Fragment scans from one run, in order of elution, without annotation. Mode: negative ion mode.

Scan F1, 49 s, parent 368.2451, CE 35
data = [(117.869, 24), (122.118, 21), (199.045, 34), (207.073, 22), (223.761, 23), (224.076, 71), (234.952, 22), (249.965, 23), (261.153, 22), (264.034, 27), (268.066, 42), (296.096, 80), (324.091, 100)]

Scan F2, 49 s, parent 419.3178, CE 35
data = [(73.930, 34), (89.024, 100), (126.094, 33), (148.956, 46), (309.340, 36), (357.281, 60), (410.112, 37)]

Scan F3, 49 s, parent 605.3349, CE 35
data = [(94.084, 18), (100.119, 15), (100.933, 100), (103.050, 18), (115.920, 31), (123.934, 18), (158.974, 73), (321.045, 18), (345.037, 19), (586.819, 24), (593.229, 18)]

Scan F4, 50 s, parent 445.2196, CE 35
data = [(68.995, 39), (112.985, 100), (178.974, 6), (224.235, 6), (293.895, 7), (294.937, 6), (304.945, 5)]

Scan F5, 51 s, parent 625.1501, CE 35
data = [(83.106, 38), (85.929, 45), (90.948, 43), (96.909, 36), (100.933, 100), (148.956, 42), (220.889, 40), (257.792, 39), (265.207, 49), (277.897, 39), (329.066, 41), (405.970, 41), (447.160, 56)]

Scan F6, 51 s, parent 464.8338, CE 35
data = [(167.010, 16), (182.935, 16), (260.872, 100), (296.106, 16), (328.859, 19), (381.405, 18), (396.848, 20), (429.840, 15)]

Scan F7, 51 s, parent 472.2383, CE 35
data = [(99.109, 82), (109.960, 84), (215.844, 100), (446.888, 98)]

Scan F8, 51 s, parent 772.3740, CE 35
data = [(100.933, 70), (104.861, 28), (112.948, 30), (115.920, 97), (141.852, 38), (158.974, 100), (219.242, 52), (220.245, 62), (249.044, 52), (284.195, 51), (468.361, 59), (596.112, 58), (706.810, 53)]

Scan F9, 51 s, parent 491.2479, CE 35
data = [(100.933, 100), (115.920, 66), (121.063, 8), (158.974, 80), (265.918, 8), (267.149, 8), (445.353, 9)]

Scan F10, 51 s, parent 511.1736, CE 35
data = [(102.956, 74), (112.985, 39), (130.007, 27), (154.944, 24), (168.203, 27), (197.949, 27), (238.870, 39), (238.931, 31), (303.819, 26), (333.071, 100), (465.168, 58)]

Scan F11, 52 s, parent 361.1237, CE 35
data = [(61.988, 100), (63.364, 5), (80.998, 7), (81.295, 5), (99.753, 5), (124.528, 5), (135.321, 6), (147.685, 5), (157.010, 6), (161.662, 5), (173.400, 11), (173.410, 29)]

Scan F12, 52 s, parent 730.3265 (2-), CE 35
data = [(158.974, 27), (173.401, 66), (173.410, 100), (185.688, 11), (185.982, 12), (205.946, 13), (212.129, 12), (339.143, 15), (462.286, 22), (552.333, 26), (594.378, 24), (684.430, 28), (794.614, 15), (860.682, 15), (980.309, 17), (1021.679, 20), (1053.299, 19), (1384.414, 17)]

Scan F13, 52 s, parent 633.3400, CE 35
data = [(77.717, 15), (147.266, 14), (170.268, 15), (173.400, 54), (173.410, 100), (375.467, 15), (454.950, 17), (562.598, 19)]

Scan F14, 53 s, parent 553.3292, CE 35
data = [(111.058, 32), (143.870, 33), (158.975, 100), (377.841, 31)]

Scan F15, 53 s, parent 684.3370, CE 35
data = [(112.985, 100), (161.009, 31), (261.779, 26), (265.966, 26), (275.316, 29), (380.052, 27), (409.484, 30), (474.950, 26), (632.715, 33), (643.023, 35)]

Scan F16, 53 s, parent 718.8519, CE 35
data = [(120.913, 46), (174.956, 100), (242.943, 72), (305.359, 53), (310.871, 65), (411.922, 53), (413.702, 55), (425.953, 51), (616.595, 52), (695.063, 61)]

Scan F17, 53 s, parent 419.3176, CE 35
data = [(76.018, 20), (86.871, 24), (89.024, 100), (148.956, 62), (271.844, 21), (357.280, 30)]

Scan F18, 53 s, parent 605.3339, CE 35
data = [(100.933, 88), (115.920, 55), (118.962, 16), (158.974, 100), (234.251, 16), (254.813, 17), (405.181, 20)]

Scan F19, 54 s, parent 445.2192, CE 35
data = [(68.995, 44), (70.014, 6), (86.070, 7), (112.985, 100), (129.973, 6), (249.051, 6), (284.006, 7)]

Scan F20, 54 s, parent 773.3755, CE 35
data = [(90.996, 62), (115.920, 96), (127.052, 74), (128.854, 71), (155.014, 80), (174.189, 81), (177.986, 87), (221.012, 84), (365.389, 88), (386.044, 89), (496.206, 100), (631.961, 96)]

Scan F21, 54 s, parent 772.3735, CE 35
data = [(95.107, 22), (100.115, 21), (100.933, 100), (104.868, 20), (115.920, 44), (158.974, 69), (273.122, 47), (408.342, 38), (455.135, 44), (594.373, 42), (733.307, 44)]

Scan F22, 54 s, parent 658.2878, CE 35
data = [(143.943, 7), (158.974, 17), (173.126, 7), (208.967, 7), (213.028, 8), (375.238, 21), (427.135, 8), (462.284, 11), (480.295, 100), (612.391, 81), (625.322, 10)]

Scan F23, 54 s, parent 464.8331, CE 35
data = [(83.036, 19), (96.030, 18), (202.169, 19), (260.872, 100), (328.859, 74), (424.768, 20), (451.078, 20)]

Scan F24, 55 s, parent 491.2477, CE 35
data = [(71.946, 8), (95.872, 8), (100.933, 100), (115.920, 65), (115.972, 8), (158.975, 87), (269.325, 9), (304.852, 10), (372.896, 9), (402.992, 10), (432.244, 9), (445.352, 15), (472.795, 9), (485.981, 9)]

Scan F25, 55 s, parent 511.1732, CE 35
data = [(72.075, 33), (81.886, 30), (102.956, 100), (187.216, 30), (238.930, 45), (249.931, 31), (333.071, 78), (465.169, 62)]

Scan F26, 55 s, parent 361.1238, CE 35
data = [(61.988, 100), (122.969, 5), (237.058, 5), (251.303, 6), (259.731, 6)]

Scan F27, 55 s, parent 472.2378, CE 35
data = [(69.962, 91), (87.907, 85), (119.071, 98), (127.149, 89), (220.055, 100), (299.865, 95), (354.154, 97)]

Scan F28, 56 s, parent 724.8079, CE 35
data = [(112.985, 47), (185.163, 44), (248.899, 80), (253.834, 45), (316.887, 100), (384.877, 69), (429.502, 46), (603.425, 50)]

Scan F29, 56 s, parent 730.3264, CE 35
data = [(100.933, 65), (115.921, 45), (135.884, 39), (156.901, 34), (158.976, 100), (187.112, 42), (264.888, 35), (552.339, 37), (594.386, 42), (684.435, 70)]

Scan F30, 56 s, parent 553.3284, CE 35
data = [(100.933, 100), (115.920, 45), (158.974, 77), (172.145, 41), (307.103, 48), (424.287, 41), (467.675, 62), (472.783, 46), (502.591, 56), (516.416, 45), (531.592, 49)]

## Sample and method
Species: Homo sapiens
Mass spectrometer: Obitrap ID-X Tribrid
Decomposition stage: Fresh
Material: tibial bone
Method: HILIC, negative ESI, metabolomics
Time: 2-10 days (fresh, pre-placement)
Clinical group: deceased body donor
Study: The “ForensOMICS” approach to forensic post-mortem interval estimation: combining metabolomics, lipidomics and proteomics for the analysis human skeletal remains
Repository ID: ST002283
